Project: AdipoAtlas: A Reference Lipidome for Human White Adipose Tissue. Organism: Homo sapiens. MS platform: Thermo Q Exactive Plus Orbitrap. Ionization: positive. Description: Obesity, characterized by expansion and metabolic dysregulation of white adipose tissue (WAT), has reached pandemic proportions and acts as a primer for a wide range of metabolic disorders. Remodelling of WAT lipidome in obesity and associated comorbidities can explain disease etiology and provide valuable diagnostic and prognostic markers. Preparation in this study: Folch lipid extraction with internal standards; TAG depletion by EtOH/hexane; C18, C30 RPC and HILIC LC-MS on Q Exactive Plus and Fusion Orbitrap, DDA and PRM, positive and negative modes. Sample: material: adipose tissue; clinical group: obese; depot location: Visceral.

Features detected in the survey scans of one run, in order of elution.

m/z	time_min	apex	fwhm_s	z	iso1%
345.152	0.89	4.4e5	11	-	-
153.127	0.89	4.2e5	5	-	-
247.227	0.89	3.5e5	3	-	-
322.186	0.89	3.3e5	7	-	-
386.238	0.90	1.2e6	8	-	-
277.216	0.90	7.6e5	15	-	-
195.129	0.90	2.8e5	5	-	-
572.437	0.91	2.1e6	7	-	-
359.191	0.91	2.0e6	8	-	-
323.170	0.91	1.5e6	14	-	-
601.472	0.91	1.3e6	8	-	-
293.091	0.91	1.1e6	11	-	-
288.150	0.91	3.5e5	6	-	-
350.206	0.91	2.9e5	10	-	-
182.118	0.91	2.7e5	10	-	-
316.155	0.92	1.4e6	11	-	-
195.128	0.92	6.2e5	6	-	-
331.259	0.92	4.5e5	11	-	-
192.125	0.93	8.4e5	5	-	-
178.109	0.93	7.0e5	8	-	-
176.093	0.93	5.4e5	6	-	-
204.125	0.93	3.3e5	5	-	-
157.122	0.93	2.9e5	7	-	-
784.578	0.93	2.4e5	4	-	-
153.066	0.94	1.6e6	9	-	-
165.114	0.94	1.1e6	6	-	-
314.217	0.94	1.1e6	11	-	-
678.479	0.94	9.6e5	6	1	46
444.280	0.94	7.7e5	7	-	-
573.441	0.94	6.5e5	8	-	-
438.306	0.94	6.4e5	6	2	39
672.526	0.94	5.9e5	7	-	-
389.276	0.94	5.1e5	8	-	-
377.178	0.94	4.8e5	5	-	-
339.326	0.94	4.4e5	7	-	-
152.118	0.94	4.2e5	5	-	-
788.527	0.94	2.4e5	6	-	-
207.138	0.94	2.0e5	8	-	-
658.510	0.95	2.3e6	7	1	37
786.521	0.95	2.1e6	11	-	-
284.207	0.95	2.0e6	10	1	16
295.227	0.95	1.7e6	13	-	-
730.531	0.95	1.4e6	9	-	-
277.105	0.95	1.1e6	10	-	-
232.108	0.95	1.1e6	8	-	-
631.482	0.95	6.9e5	8	-	-
230.212	0.95	6.2e5	9	-	-
758.562	0.95	6.1e5	6	1	38
337.117	0.95	5.6e5	8	-	-
325.237	0.95	4.5e5	10	-	-
500.395	0.95	4.2e5	9	-	-
239.155	0.95	4.0e5	4	-	-
333.254	0.95	3.5e5	5	-	-
189.073	0.95	3.4e5	15	-	-
241.156	0.95	2.9e5	8	-	-
665.467	0.95	2.9e5	4	-	-
815.556	0.95	2.5e5	7	-	-
197.117	0.95	2.1e5	8	-	-
218.007	0.96	5.5e5	8	-	-
215.089	0.96	3.4e5	4	-	-
181.107	0.96	2.8e5	4	-	-
274.122	0.96	2.7e5	5	-	-
174.149	0.96	2.7e5	11	-	-
177.018	0.96	2.3e5	3	-	-
386.275	0.96	2.1e5	3	-	-
630.479	0.97	1.8e6	8	-	-
297.243	0.97	1.6e6	14	-	-
205.118	0.97	1.4e6	11	-	-
787.524	0.97	9.7e5	13	-	-
159.008	0.97	7.7e5	7	-	-
271.227	0.97	7.3e5	11	-	-
731.534	0.97	6.3e5	6	-	-
433.302	0.97	6.2e5	9	-	-
430.265	0.97	6.2e5	10	-	-
424.792	0.97	6.2e5	13	-	-
200.034	0.97	5.9e5	7	-	-
389.178	0.97	4.7e5	18	-	-
315.196	0.97	4.6e5	9	-	-
179.107	0.97	2.4e5	10	-	-
219.005	0.97	1.9e5	5	-	-
293.211	0.98	4.5e5	12	-	-
258.180	0.98	3.4e5	8	-	-
438.298	0.98	3.2e5	4	-	-
297.111	0.99	5.8e5	6	-	-
506.457	0.99	5.3e5	10	-	-
368.200	0.99	2.6e5	10	-	-
220.002	0.99	2.4e5	3	-	-
461.333	0.99	2.0e5	5	-	-
299.106	0.99	1.9e5	3	-	-
424.290	1.00	1.5e6	12	-	-
616.463	1.00	1.3e6	9	1	33
239.155	1.00	3.7e5	5	-	-
279.196	1.00	1.9e5	3	-	-
340.197	1.01	1.4e6	18	1	20
197.038	1.01	9.6e5	10	-	-
708.489	1.01	5.7e5	7	1	46
177.102	1.01	4.4e5	10	-	-
298.246	1.01	4.3e5	10	-	-
445.392	1.01	3.4e5	11	-	-
176.982	1.01	3.2e5	9	-	-
